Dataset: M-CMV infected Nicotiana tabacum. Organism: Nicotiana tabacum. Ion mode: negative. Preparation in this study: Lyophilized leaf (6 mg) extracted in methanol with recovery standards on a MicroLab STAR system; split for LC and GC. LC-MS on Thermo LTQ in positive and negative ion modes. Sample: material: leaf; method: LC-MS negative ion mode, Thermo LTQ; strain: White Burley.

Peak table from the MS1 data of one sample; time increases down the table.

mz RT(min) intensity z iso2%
300.3 5.38 2.1e4 - -
847.3 5.38 2.0e4 1 -
884.9 5.38 6.4e3 - -
658.4 5.38 6.2e3 - -
586.5 5.38 6.0e3 - -
253.5 5.39 8.6e5 - -
252.6 5.39 1.6e5 - -
505.4 5.39 4.8e4 1 -
747.6 5.39 2.0e4 1 -
251.4 5.39 1.9e4 - -
353.3 5.39 1.8e4 1 -
700.5 5.39 8.0e3 - -
352.4 5.39 5.6e3 - -
655.5 5.40 4.4e4 1 12
653.5 5.40 1.5e4 1 -
699.6 5.40 5.1e3 - -
227.3 5.40 9.9e4 1 3
745.6 5.40 2.2e4 - -
862.3 5.40 1.0e4 - -
277.4 5.41 2.5e5 1 -
860.2 5.41 6.3e4 - -
295.4 5.41 1.5e4 1 -
397.3 5.41 1.4e4 - -
635.1 5.41 1.4e4 1 13
669.6 5.42 5.5e4 1 13
386.9 5.42 3.3e4 1 13
595.4 5.42 1.6e4 - -
914.4 5.42 1.3e4 - -
441.4 5.42 8.0e3 1 -
334.5 5.42 7.7e3 - -
409.3 5.42 5.6e3 1 -
325.4 5.42 1.7e5 1 10
221.2 5.42 1.2e4 - -
662.8 5.42 6.8e3 1 -
293.3 5.43 3.6e4 1 -
434.5 5.43 7.0e3 - -
379.5 5.43 6.0e3 - -
681.7 5.44 1.4e4 1 -
683.7 5.44 1.3e4 1 -
301.3 5.45 1.5e5 1 4
459.6 5.45 1.4e4 1 -
244.4 5.45 6.4e3 1 -
485.2 5.45 1.9e4 1 -
859.6 5.45 1.8e4 - -
653.5 5.45 1.8e4 1 -
271.5 5.46 6.5e4 1 3
270.7 5.46 3.1e4 - -
433.4 5.46 2.6e4 - -
507.4 5.46 2.5e4 1 -
695.6 5.46 1.7e4 1 -
269.4 5.46 1.4e4 - -
746.6 5.46 1.0e4 - -
697.7 5.46 9.0e3 1 -
262.3 5.46 5.5e3 - -
242.3 5.47 1.6e4 1 -
297.4 5.47 1.5e4 1 -
555.5 5.47 1.4e4 1 14
981.3 5.47 5.9e3 1 -
396.9 5.47 5.4e3 - -
481.4 5.48 1.2e5 1 -
241.3 5.48 3.8e4 - -
935.4 5.48 1.8e5 1 20
279.4 5.49 1.6e5 1 -
339.3 5.49 8.4e4 1 7
483.4 5.49 4.7e4 - -
861.3 5.49 3.4e4 - -
400.9 5.49 1.6e4 1 -
394.4 5.49 1.0e4 - -
397.3 5.49 6.9e3 - -
613.5 5.49 5.3e3 - -
680.8 5.50 1.1e4 - -
337.3 5.50 9.5e3 - -
951.4 5.50 8.5e3 1 -
401.1 5.50 8.3e3 1 -
355.2 5.50 5.0e3 - -
550.7 5.51 7.8e3 1 -
329.4 5.51 6.9e3 - -
291.4 5.51 5.9e3 - -
675.4 5.51 8.2e4 1 12
751.4 5.51 1.2e4 1 -
845.8 5.51 1.2e4 - -
371.2 5.51 8.1e3 - -
485.5 5.51 7.3e3 1 -
711.7 5.51 6.9e3 - -
471.5 5.51 5.6e3 - -
833.7 5.52 3.4e4 1 17
205.3 5.52 3.3e4 1 -
571.4 5.52 1.0e4 - -
712.6 5.53 5.3e4 1 12
373.4 5.53 1.2e4 - -
267.4 5.53 7.8e3 - -
460.7 5.53 7.6e3 - -
374.3 5.53 5.7e3 - -
305.2 5.53 2.9e5 1 3
483.3 5.53 5.2e4 1 -
489.3 5.53 3.6e4 1 -
461.4 5.53 2.9e4 1 9
409.4 5.53 1.5e4 1 -
645.0 5.53 6.0e3 - -
286.6 5.54 3.6e5 1 2
